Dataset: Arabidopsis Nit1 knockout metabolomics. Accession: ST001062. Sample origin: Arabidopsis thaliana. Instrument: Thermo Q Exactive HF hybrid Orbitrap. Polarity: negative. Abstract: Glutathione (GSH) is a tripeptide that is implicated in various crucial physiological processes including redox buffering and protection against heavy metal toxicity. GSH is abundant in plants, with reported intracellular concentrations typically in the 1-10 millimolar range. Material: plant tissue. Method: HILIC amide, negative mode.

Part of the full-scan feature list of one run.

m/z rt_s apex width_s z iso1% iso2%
132.021 358 2.8e5 3 - - -
331.571 358 3.9e5 6 - - -
346.830 358 3.7e5 6 - - -
817.146 359 5.8e5 2 - - -
119.266 359 5.0e5 2 - - -
119.269 359 2.6e5 2 - - -
241.002 359 1.9e6 4 - - -
259.013 359 7.7e5 4 - - -
224.866 360 9.2e5 2 - - -
339.959 360 2.4e5 7 - - -
379.943 361 9.9e5 2 - - -
895.117 361 7.3e5 2 - - -
339.178 361 6.6e5 7 - - -
176.916 361 5.4e5 3 - - -
196.923 361 4.3e5 3 - - -
402.068 361 3.0e5 4 - - -
527.011 361 3.0e6 2 1 20 -
111.763 361 2.0e6 3 - - -
98.955 361 1.2e6 4 - - -
111.766 361 1.0e6 3 - - -
787.136 361 9.6e5 3 1 40 -
545.022 361 7.3e5 2 - - -
100.932 361 6.7e5 7 - - -
285.001 361 6.1e5 3 - - -
95.951 361 3.0e5 3 - - -
815.159 361 3.0e5 2 - - -
112.014 361 2.9e5 2 - - -
98.963 361 2.4e5 4 - - -
438.998 362 2.6e6 6 1 21 -
372.043 362 1.5e6 2 - - -
223.124 362 6.2e5 3 - - -
339.104 362 4.6e5 3 - - -
301.020 362 2.6e5 2 - - -
283.086 362 2.3e5 2 - - -
222.998 362 4.2e5 3 - - -
675.106 362 3.1e5 3 - - -
369.083 363 5.6e5 7 - - -
430.082 363 2.1e5 2 - - -
91.002 363 2.0e6 2 - - -
187.941 363 2.2e5 7 - - -
